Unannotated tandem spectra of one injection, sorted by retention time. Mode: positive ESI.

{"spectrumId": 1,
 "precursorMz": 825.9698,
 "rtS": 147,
 "data": [[825.974, 100], [792.167, 5], [708.672, 10], [700.302, 14], [695.934, 14], [693.945, 13], [693.305, 15], [676.120, 9], [673.938, 17], [583.952, 23], [581.924, 13], [558.172, 20], [519.911, 8], [469.928, 9], [457.934, 5], [414.994, 21], [359.898, 18], [336.146, 20], [335.928, 17], [276.932, 10], [266.884, 37], [263.915, 11], [263.885, 16], [248.918, 28], [245.890, 36], [185.078, 17], [181.094, 15]]}

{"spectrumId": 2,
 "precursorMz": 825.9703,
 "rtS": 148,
 "data": [[825.965, 100], [821.998, 7], [808.635, 16], [801.071, 9], [790.321, 5], [747.019, 10], [704.341, 6], [696.333, 14], [695.915, 8], [693.945, 13], [597.211, 15], [583.923, 17], [581.919, 10], [516.284, 14], [459.202, 8], [433.223, 14], [426.068, 8], [359.941, 10], [357.920, 12], [346.927, 10], [297.950, 15], [263.901, 16], [245.885, 8], [243.896, 10], [231.935, 13]]}

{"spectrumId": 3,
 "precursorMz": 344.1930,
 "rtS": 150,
 "data": [[344.190, 100], [318.897, 5], [250.111, 9], [234.128, 8], [229.156, 11], [211.134, 12]]}

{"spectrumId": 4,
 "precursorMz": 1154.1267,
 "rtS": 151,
 "data": [[1074.956, 7], [1045.316, 5], [984.613, 5], [951.269, 10], [946.019, 8], [945.932, 7], [945.001, 19], [943.996, 100], [943.902, 4], [943.644, 7], [805.283, 10], [753.374, 5], [702.377, 6], [485.308, 5], [442.855, 6], [438.841, 6], [419.188, 7], [384.094, 6]]}

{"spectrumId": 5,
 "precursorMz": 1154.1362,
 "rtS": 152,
 "data": [[1035.829, 18], [945.991, 7], [944.992, 26], [944.001, 100], [943.901, 16], [793.954, 6], [788.988, 13], [780.336, 4], [688.269, 4], [678.000, 6], [665.923, 4], [633.151, 7], [611.282, 7], [591.061, 8], [546.992, 4], [539.130, 15], [522.179, 6], [398.759, 4], [252.126, 9], [237.081, 10]]}

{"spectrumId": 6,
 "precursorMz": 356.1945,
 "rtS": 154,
 "data": [[331.114, 100], [295.111, 38], [285.111, 41], [268.097, 12], [150.060, 50]]}

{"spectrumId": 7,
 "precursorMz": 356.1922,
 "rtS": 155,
 "data": [[356.193, 100], [354.177, 3], [333.115, 8], [331.115, 15], [303.176, 7], [272.155, 9], [232.144, 8], [168.099, 4], [163.010, 12]]}

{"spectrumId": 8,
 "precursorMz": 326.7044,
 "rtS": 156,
 "data": [[325.126, 6], [310.208, 19], [304.132, 6], [299.124, 7], [286.266, 8], [262.186, 7], [260.191, 7], [246.140, 7], [245.127, 6], [244.130, 100], [244.101, 18], [227.117, 8], [227.084, 12], [226.115, 11], [213.171, 14], [213.153, 10], [197.125, 19], [189.112, 15], [186.168, 6], [185.164, 81], [183.152, 6], [170.132, 12], [169.139, 10], [169.116, 7], [163.139, 7], [147.075, 19], [102.074, 8], [89.058, 8]]}

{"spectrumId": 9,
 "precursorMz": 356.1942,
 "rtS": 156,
 "data": [[356.196, 100], [331.125, 5], [281.186, 7], [278.844, 7], [271.146, 15], [244.119, 7], [235.081, 11], [230.107, 10], [211.140, 5], [164.113, 8], [86.100, 9]]}

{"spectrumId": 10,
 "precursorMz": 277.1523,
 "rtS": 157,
 "data": [[277.152, 100], [259.019, 11], [249.159, 14], [213.960, 14], [147.063, 11]]}

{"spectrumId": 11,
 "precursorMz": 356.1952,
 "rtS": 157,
 "data": [[356.194, 100], [354.233, 8], [331.121, 5], [313.114, 3], [306.053, 6], [296.109, 8], [271.143, 31], [257.113, 7], [249.084, 5], [164.103, 5]]}

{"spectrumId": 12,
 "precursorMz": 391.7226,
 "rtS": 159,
 "data": [[329.078, 9], [325.178, 9], [312.213, 11], [312.193, 11], [310.205, 12], [308.196, 20], [303.136, 12], [294.186, 16], [291.115, 9], [265.085, 9], [264.139, 10], [263.141, 9], [258.115, 17], [248.127, 11], [231.100, 16], [230.118, 11], [229.160, 12], [229.127, 11], [228.131, 38], [214.151, 13], [211.153, 12], [201.149, 18], [200.139, 100], [200.110, 18], [183.154, 14], [183.119, 15], [147.076, 14], [130.046, 9]]}

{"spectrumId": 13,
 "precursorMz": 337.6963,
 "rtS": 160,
 "data": [[335.175, 23], [334.179, 66], [333.115, 16], [310.234, 23], [303.147, 14], [276.088, 30], [274.004, 14], [267.170, 25], [251.129, 20], [247.110, 19], [244.136, 22], [244.103, 32], [239.095, 10], [238.126, 21], [227.079, 20], [219.108, 13], [213.166, 100], [204.851, 24], [204.112, 18], [198.122, 23], [197.129, 12], [186.163, 15], [185.157, 64], [171.111, 19], [171.082, 20], [164.071, 30], [84.042, 27]]}

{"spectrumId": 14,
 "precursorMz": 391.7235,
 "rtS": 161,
 "data": [[382.709, 10], [353.206, 15], [338.159, 11], [308.200, 20], [294.194, 8], [294.167, 19], [258.115, 15], [248.118, 18], [235.169, 12], [231.104, 12], [230.811, 12], [230.108, 20], [228.145, 28], [228.126, 26], [209.169, 12], [205.095, 14], [201.143, 10], [201.112, 7], [200.139, 100], [200.098, 8], [195.118, 10], [195.075, 8], [183.113, 8], [166.121, 12], [149.023, 10], [148.084, 9], [147.077, 49], [141.101, 16]]}

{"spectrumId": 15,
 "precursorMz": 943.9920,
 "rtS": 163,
 "data": [[943.989, 100], [941.797, 4], [920.456, 6], [902.842, 3], [894.639, 3], [879.239, 4], [691.221, 6], [661.096, 5], [574.002, 6], [565.929, 6], [555.304, 5], [529.263, 4], [509.924, 6], [503.239, 8], [499.248, 7], [473.577, 6], [471.244, 8], [439.186, 7], [424.464, 11], [355.036, 3], [288.026, 10], [182.114, 7]]}

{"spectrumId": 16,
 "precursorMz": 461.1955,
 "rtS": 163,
 "data": [[461.194, 99], [459.274, 24], [459.179, 23], [439.180, 13], [391.175, 13], [380.857, 13], [363.184, 36], [291.163, 15], [285.107, 13], [278.149, 15], [278.106, 14], [266.127, 21], [263.129, 24], [252.174, 18], [252.138, 26], [249.132, 21], [245.126, 13], [235.114, 13], [230.138, 14], [229.127, 18], [221.110, 17], [202.114, 22], [199.100, 13], [174.062, 13], [170.054, 15], [150.057, 100], [122.066, 12], [104.049, 12]]}

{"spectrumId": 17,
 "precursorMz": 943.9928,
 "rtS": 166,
 "data": [[943.993, 100], [942.318, 6], [922.061, 4], [808.295, 8], [743.621, 3], [743.522, 3], [739.981, 8], [733.329, 6], [718.368, 8], [650.059, 4], [619.325, 8], [539.988, 7], [502.355, 6], [480.483, 14], [479.050, 14], [467.060, 11], [451.117, 9], [425.197, 8], [393.986, 5], [325.112, 5], [318.169, 9], [283.081, 5], [267.105, 11], [236.117, 7]]}

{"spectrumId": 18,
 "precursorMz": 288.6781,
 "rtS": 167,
 "data": [[252.148, 6], [251.148, 42], [223.153, 18], [117.074, 4], [116.070, 100], [110.072, 24], [86.096, 4]]}

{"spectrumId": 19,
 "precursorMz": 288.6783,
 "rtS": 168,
 "data": [[252.149, 9], [251.149, 48], [223.156, 21], [178.136, 4], [116.070, 100], [110.070, 33], [86.098, 5]]}

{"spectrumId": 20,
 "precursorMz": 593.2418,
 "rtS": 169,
 "data": [[593.236, 100], [591.358, 3], [590.321, 7], [572.144, 3], [556.185, 2], [532.656, 3], [525.310, 3], [496.384, 3], [486.175, 5], [436.181, 3], [430.884, 4], [426.245, 3], [417.170, 3], [388.166, 3], [369.172, 5], [361.226, 4], [347.128, 4], [346.148, 4], [337.089, 6], [301.131, 3], [265.971, 3], [255.144, 5], [252.135, 3], [235.125, 3], [157.096, 4], [113.059, 6]]}

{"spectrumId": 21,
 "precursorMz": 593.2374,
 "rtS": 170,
 "data": [[593.234, 100], [591.318, 13], [591.217, 6], [590.909, 5], [575.212, 9], [572.247, 7], [517.254, 6], [498.206, 5], [417.174, 13], [388.196, 6], [368.913, 11], [363.199, 5], [337.029, 6], [314.125, 6], [289.148, 8], [206.121, 6], [203.099, 14], [167.084, 6]]}

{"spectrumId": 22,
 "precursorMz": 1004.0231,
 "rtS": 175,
 "data": [[967.518, 10], [945.077, 9], [944.992, 40], [944.925, 7], [943.985, 100], [943.511, 12], [921.982, 28], [911.512, 11], [902.023, 13], [893.430, 13], [833.482, 6], [789.986, 19], [705.005, 11], [702.108, 10], [648.250, 11], [633.081, 9], [611.312, 21], [607.235, 14], [593.247, 12], [583.628, 14], [533.283, 13], [512.116, 11], [501.288, 13], [446.200, 13], [417.263, 12], [295.077, 12], [290.935, 15], [258.101, 20]]}

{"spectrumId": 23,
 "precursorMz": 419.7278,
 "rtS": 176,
 "data": [[415.114, 11], [399.204, 8], [382.253, 7], [368.221, 10], [365.222, 25], [365.182, 8], [349.263, 5], [338.090, 6], [337.196, 11], [302.124, 9], [285.173, 12], [284.127, 10], [252.134, 16], [246.123, 8], [245.130, 10], [231.147, 6], [231.116, 14], [230.111, 100], [217.133, 9], [213.085, 17], [183.146, 7], [172.103, 7], [140.063, 11], [115.086, 14]]}

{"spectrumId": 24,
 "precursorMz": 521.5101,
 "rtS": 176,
 "data": [[480.951, 17], [480.480, 28], [466.282, 30], [461.144, 20], [454.926, 17], [441.021, 26], [409.277, 19], [408.198, 36], [392.164, 23], [354.168, 22], [327.060, 20], [312.191, 32], [281.152, 20], [266.126, 27], [263.138, 34], [261.124, 100], [254.967, 28], [245.119, 30], [236.958, 19], [233.129, 44], [225.932, 25], [217.129, 88], [203.035, 22], [197.128, 25], [170.056, 25], [169.128, 38], [121.086, 20], [120.079, 33]]}

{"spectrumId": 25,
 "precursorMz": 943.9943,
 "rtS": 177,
 "data": [[943.990, 100], [935.233, 6], [905.356, 5], [901.989, 8], [877.379, 8], [787.685, 6], [771.299, 5], [752.248, 5], [743.336, 9], [731.240, 7], [692.846, 5], [691.982, 7], [681.110, 9], [671.275, 5], [633.279, 6], [632.904, 6], [594.742, 5], [585.492, 8], [581.334, 5], [579.323, 7], [575.239, 9], [470.980, 6], [439.043, 7], [438.010, 5], [379.192, 6], [340.163, 7], [331.161, 7], [233.043, 8]]}

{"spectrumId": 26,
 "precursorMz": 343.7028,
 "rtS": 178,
 "data": [[311.180, 9], [294.156, 4], [283.184, 5], [280.173, 5], [274.151, 4], [231.167, 5], [230.157, 15], [229.153, 100], [217.137, 5], [214.129, 37], [211.144, 4], [197.100, 11], [169.105, 10], [112.086, 8]]}

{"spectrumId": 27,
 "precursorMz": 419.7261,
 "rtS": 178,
 "data": [[400.208, 5], [399.198, 4], [366.225, 5], [365.217, 10], [349.180, 4], [337.220, 7], [252.135, 5], [245.129, 4], [231.117, 13], [230.113, 100], [217.132, 5], [214.084, 4], [213.081, 7], [201.031, 5], [181.791, 4], [156.083, 5], [127.089, 5], [120.063, 5]]}

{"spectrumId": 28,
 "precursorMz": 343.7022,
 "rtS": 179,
 "data": [[311.186, 7], [310.208, 6], [278.149, 4], [271.167, 4], [265.132, 5], [230.153, 8], [230.121, 6], [229.153, 100], [229.112, 10], [218.137, 5], [217.146, 5], [215.127, 6], [214.132, 7], [197.095, 4], [186.130, 9], [184.150, 5], [169.111, 9], [154.097, 5], [118.086, 6]]}

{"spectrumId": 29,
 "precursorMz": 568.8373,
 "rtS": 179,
 "data": [[553.319, 5], [468.243, 15], [453.289, 5], [451.218, 4], [371.190, 6], [340.198, 5], [339.201, 9], [329.179, 6], [231.105, 6], [230.112, 100], [226.118, 23], [213.083, 5], [129.100, 4]]}

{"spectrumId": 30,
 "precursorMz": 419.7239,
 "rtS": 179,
 "data": [[400.207, 4], [399.201, 5], [366.219, 9], [365.218, 14], [337.219, 9], [252.137, 5], [245.127, 6], [231.113, 14], [230.112, 100], [217.132, 6], [213.081, 5], [183.144, 10], [155.081, 8]]}

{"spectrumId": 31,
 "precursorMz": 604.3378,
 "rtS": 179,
 "data": [[556.316, 36], [555.308, 100], [537.298, 8], [458.262, 7], [453.251, 11], [440.242, 8], [427.253, 8], [410.242, 6], [409.234, 6], [343.192, 5], [341.166, 8], [340.165, 22], [327.182, 5], [312.162, 11], [312.132, 7], [308.199, 13], [294.175, 7], [280.203, 8], [248.123, 41], [226.116, 33], [215.135, 5], [211.143, 13], [200.138, 8], [198.113, 6], [183.151, 11], [173.126, 13], [147.074, 16], [130.047, 5]]}

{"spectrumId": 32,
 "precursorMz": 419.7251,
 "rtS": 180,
 "data": [[400.220, 7], [399.208, 11], [399.193, 11], [365.218, 34], [365.145, 8], [337.226, 13], [285.203, 7], [268.164, 12], [252.133, 10], [248.899, 7], [245.125, 17], [238.065, 6], [231.122, 8], [230.114, 100], [221.044, 6], [217.135, 9], [214.093, 6], [213.157, 7], [213.082, 6], [201.140, 9], [185.087, 6], [183.138, 6], [155.084, 9], [141.041, 6], [133.060, 18], [129.103, 10], [120.079, 7], [98.059, 11]]}

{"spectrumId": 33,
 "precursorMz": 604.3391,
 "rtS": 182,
 "data": [[557.329, 5], [556.315, 33], [555.312, 100], [540.284, 8], [537.306, 7], [522.286, 7], [468.259, 5], [458.257, 7], [454.244, 7], [453.233, 10], [425.253, 6], [361.211, 6], [340.162, 11], [312.191, 4], [308.197, 7], [264.135, 4], [248.122, 39], [230.115, 5], [227.127, 5], [226.114, 13], [211.147, 7], [201.128, 7], [173.121, 5], [130.049, 10], [115.083, 8]]}

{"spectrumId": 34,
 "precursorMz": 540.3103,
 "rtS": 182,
 "data": [[537.308, 14], [535.327, 11], [499.013, 14], [498.333, 10], [493.292, 14], [427.249, 11], [391.217, 10], [366.214, 11], [354.186, 11], [345.179, 9], [325.183, 14], [308.186, 13], [297.923, 11], [270.182, 9], [269.125, 10], [249.009, 9], [236.961, 12], [228.132, 31], [225.116, 11], [215.138, 100], [201.136, 20], [200.139, 84], [196.000, 10], [195.109, 13], [193.105, 11], [183.148, 11], [183.107, 12], [86.097, 10]]}

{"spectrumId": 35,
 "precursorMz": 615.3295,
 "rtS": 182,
 "data": [[577.312, 46], [577.294, 36], [573.252, 30], [555.314, 34], [544.280, 33], [480.243, 24], [475.215, 38], [474.208, 35], [446.203, 29], [431.228, 37], [431.169, 29], [430.209, 33], [427.212, 42], [363.195, 29], [346.123, 34], [342.193, 31], [341.171, 25], [340.153, 40], [319.076, 32], [273.124, 25], [252.110, 24], [248.130, 32], [244.123, 41], [226.113, 36], [214.088, 25], [183.105, 44], [174.136, 23], [173.129, 100]]}

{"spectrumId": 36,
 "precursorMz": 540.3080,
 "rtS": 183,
 "data": [[538.327, 7], [537.301, 10], [535.330, 8], [519.000, 7], [484.247, 8], [422.239, 13], [416.256, 8], [409.251, 6], [392.212, 6], [368.457, 10], [316.190, 24], [314.122, 9], [313.192, 7], [312.197, 10], [308.186, 18], [285.159, 10], [267.125, 8], [264.130, 9], [262.123, 7], [228.134, 45], [228.092, 6], [216.146, 22], [215.139, 100], [212.165, 8], [208.136, 7], [200.140, 96], [200.114, 7], [195.106, 9]]}

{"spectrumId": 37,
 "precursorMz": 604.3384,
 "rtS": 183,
 "data": [[587.680, 8], [558.329, 9], [557.343, 9], [556.315, 55], [556.202, 9], [555.313, 100], [537.262, 8], [523.256, 10], [490.265, 9], [453.247, 22], [437.198, 10], [381.253, 9], [357.181, 8], [340.170, 35], [308.194, 18], [307.175, 8], [268.179, 13], [248.119, 50], [226.118, 48], [203.110, 8], [183.152, 11], [181.097, 9], [173.114, 11], [167.118, 9], [155.040, 8], [147.077, 38], [126.056, 10], [115.085, 8]]}

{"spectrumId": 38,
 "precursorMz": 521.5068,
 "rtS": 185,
 "data": [[519.230, 100], [506.240, 57], [505.263, 53], [502.229, 52], [482.247, 45], [480.461, 61], [477.170, 34], [454.924, 48], [428.214, 47], [421.215, 44], [413.092, 53], [383.223, 47], [369.452, 41], [356.144, 49], [339.933, 51], [331.002, 51], [327.214, 35], [324.156, 67], [263.133, 75], [262.122, 54], [260.098, 42], [260.072, 56], [257.091, 35], [233.129, 70], [228.124, 41], [218.142, 36], [181.958, 33], [171.101, 38]]}

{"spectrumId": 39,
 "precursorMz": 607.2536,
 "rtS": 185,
 "data": [[607.251, 100], [557.317, 10], [556.328, 23], [555.312, 60], [493.313, 7], [473.268, 8], [466.215, 9], [458.265, 10], [431.178, 8], [425.247, 8], [409.243, 12], [409.170, 10], [382.163, 7], [357.189, 7], [341.165, 16], [340.161, 12], [312.192, 8], [311.169, 7], [302.105, 7], [253.170, 9], [248.127, 33], [243.105, 7], [231.090, 11], [226.115, 12], [205.100, 8], [174.132, 7], [173.122, 15], [148.078, 9]]}

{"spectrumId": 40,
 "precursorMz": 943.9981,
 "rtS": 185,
 "data": [[943.993, 100], [941.527, 13], [817.257, 12], [812.820, 8], [755.339, 11], [706.272, 18], [696.364, 7], [673.034, 12], [665.306, 8], [631.408, 7], [631.299, 12], [580.345, 6], [566.942, 14], [565.960, 7], [558.042, 9], [530.226, 11], [520.260, 7], [494.150, 9], [488.282, 17], [419.110, 13], [398.145, 11], [363.178, 9], [306.135, 12], [292.028, 8], [282.124, 6], [279.142, 13], [232.083, 22], [103.049, 6]]}

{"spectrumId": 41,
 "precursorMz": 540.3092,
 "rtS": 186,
 "data": [[498.491, 22], [453.948, 16], [451.975, 14], [428.247, 17], [427.256, 50], [426.262, 18], [340.160, 36], [331.211, 17], [330.197, 21], [329.224, 17], [323.136, 18], [316.187, 21], [315.185, 15], [228.130, 28], [227.915, 20], [216.141, 16], [215.137, 100], [211.146, 21], [200.139, 78], [197.116, 16], [184.106, 18], [184.064, 14], [183.147, 18], [183.115, 16], [167.110, 14], [155.117, 22], [113.988, 16], [86.085, 18]]}

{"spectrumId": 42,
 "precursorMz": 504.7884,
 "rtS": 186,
 "data": [[504.788, 6], [503.271, 7], [500.261, 7], [468.250, 6], [457.294, 6], [440.191, 13], [439.256, 5], [438.265, 7], [423.192, 7], [418.771, 5], [405.205, 5], [388.209, 6], [340.192, 6], [339.209, 7], [329.180, 10], [326.172, 6], [282.139, 9], [273.125, 7], [265.167, 7], [263.178, 7], [262.153, 6], [231.114, 16], [230.112, 100], [226.117, 17], [225.119, 6], [213.093, 6], [211.149, 8], [86.094, 8]]}

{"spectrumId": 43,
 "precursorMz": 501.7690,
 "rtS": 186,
 "data": [[499.293, 8], [438.263, 10], [422.169, 8], [410.275, 8], [396.687, 11], [390.731, 11], [385.246, 12], [368.176, 9], [349.185, 11], [329.170, 8], [320.119, 10], [316.153, 8], [307.170, 14], [306.111, 7], [292.132, 8], [275.104, 6], [272.153, 19], [271.122, 8], [244.132, 9], [230.113, 100], [229.144, 8], [226.118, 17], [215.140, 11], [171.108, 10], [167.103, 11], [152.108, 11], [138.105, 9], [132.107, 9]]}

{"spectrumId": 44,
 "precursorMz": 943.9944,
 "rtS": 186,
 "data": [[940.434, 52], [902.008, 40], [886.404, 34], [870.246, 34], [846.919, 69], [797.238, 37], [770.046, 60], [767.328, 51], [750.669, 63], [748.623, 100], [661.342, 48], [655.925, 24], [579.034, 48], [572.237, 57], [549.281, 52], [545.215, 79], [529.317, 30], [525.937, 31], [438.493, 49], [427.041, 66], [415.040, 69], [266.123, 89], [186.087, 63]]}

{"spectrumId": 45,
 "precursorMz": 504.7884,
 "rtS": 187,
 "data": [[503.199, 4], [468.132, 6], [446.683, 5], [388.993, 4], [385.173, 7], [372.201, 5], [339.203, 5], [329.179, 9], [326.212, 4], [308.136, 6], [271.121, 5], [261.087, 7], [245.125, 5], [242.159, 5], [230.113, 100], [227.125, 10], [226.117, 13], [215.155, 6], [215.091, 9], [214.089, 6], [213.087, 19], [197.125, 6], [195.150, 6], [191.075, 5], [179.115, 6], [85.047, 8]]}

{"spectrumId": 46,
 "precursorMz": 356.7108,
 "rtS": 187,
 "data": [[338.210, 9], [332.217, 15], [313.184, 8], [310.818, 6], [291.143, 16], [285.167, 13], [241.153, 9], [240.145, 10], [236.158, 8], [233.167, 9], [229.154, 100], [212.147, 15], [183.129, 15], [178.128, 12], [167.131, 16], [141.095, 10], [123.114, 12], [116.071, 27], [96.082, 14]]}

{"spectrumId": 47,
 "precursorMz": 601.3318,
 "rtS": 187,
 "data": [[601.333, 100], [586.336, 13], [578.288, 10], [556.301, 10], [555.334, 10], [552.318, 13], [545.336, 11], [538.285, 13], [537.293, 13], [484.284, 23], [444.242, 12], [428.201, 12], [399.209, 11], [375.154, 11], [339.192, 11], [301.192, 10], [300.190, 62], [300.157, 10], [285.145, 12], [278.184, 16], [249.173, 17], [243.103, 12], [213.121, 14], [203.138, 10], [183.151, 31], [164.086, 15], [156.086, 11], [116.068, 12]]}

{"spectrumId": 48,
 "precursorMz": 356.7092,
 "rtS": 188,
 "data": [[337.205, 10], [336.200, 8], [277.144, 8], [270.155, 8], [256.184, 6], [245.145, 9], [240.146, 14], [229.154, 100], [228.147, 7], [226.108, 12], [216.126, 11], [183.125, 6], [181.079, 6], [141.104, 17]]}

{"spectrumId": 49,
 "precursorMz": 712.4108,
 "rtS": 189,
 "data": [[712.405, 100], [677.735, 10], [641.316, 10], [460.225, 7], [450.164, 7], [445.230, 10], [443.172, 9], [442.242, 7], [433.182, 10], [429.220, 8], [406.201, 8], [397.221, 8], [395.231, 7], [376.219, 10], [341.147, 8], [340.164, 8], [324.163, 10], [292.163, 11], [267.128, 9], [241.125, 8], [231.056, 9], [230.154, 14], [217.133, 17], [216.088, 8], [193.114, 8], [183.072, 9], [181.098, 10], [152.085, 11]]}

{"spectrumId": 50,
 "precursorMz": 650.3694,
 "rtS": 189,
 "data": [[628.280, 19], [611.537, 15], [576.297, 11], [559.250, 10], [429.210, 10], [428.216, 37], [425.287, 10], [393.238, 12], [366.147, 10], [343.202, 10], [337.132, 10], [334.885, 11], [331.158, 13], [329.177, 16], [323.171, 25], [312.243, 12], [296.163, 22], [269.180, 12], [266.129, 19], [263.071, 11], [258.116, 11], [253.129, 10], [236.119, 10], [231.115, 27], [230.113, 100], [213.072, 18], [182.079, 10], [110.068, 17]]}

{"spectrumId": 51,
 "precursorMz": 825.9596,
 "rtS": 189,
 "data": [[825.967, 100], [824.334, 7], [806.380, 11], [763.185, 14], [718.834, 12], [695.932, 17], [623.281, 8], [608.292, 11], [593.234, 19], [574.253, 9], [559.921, 15], [528.301, 12], [511.197, 21], [471.900, 8], [468.906, 11], [467.217, 13], [451.906, 11], [440.241, 16], [409.235, 15], [384.226, 18], [342.919, 8], [335.182, 11], [284.966, 18], [284.078, 15], [270.141, 20], [245.899, 20], [235.112, 15], [232.923, 10]]}

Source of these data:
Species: Staphylococcus aureus
MS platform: maXis
Extract: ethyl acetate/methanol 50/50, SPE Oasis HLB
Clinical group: atopic dermatitis
Material: bacterial isolate extract
Data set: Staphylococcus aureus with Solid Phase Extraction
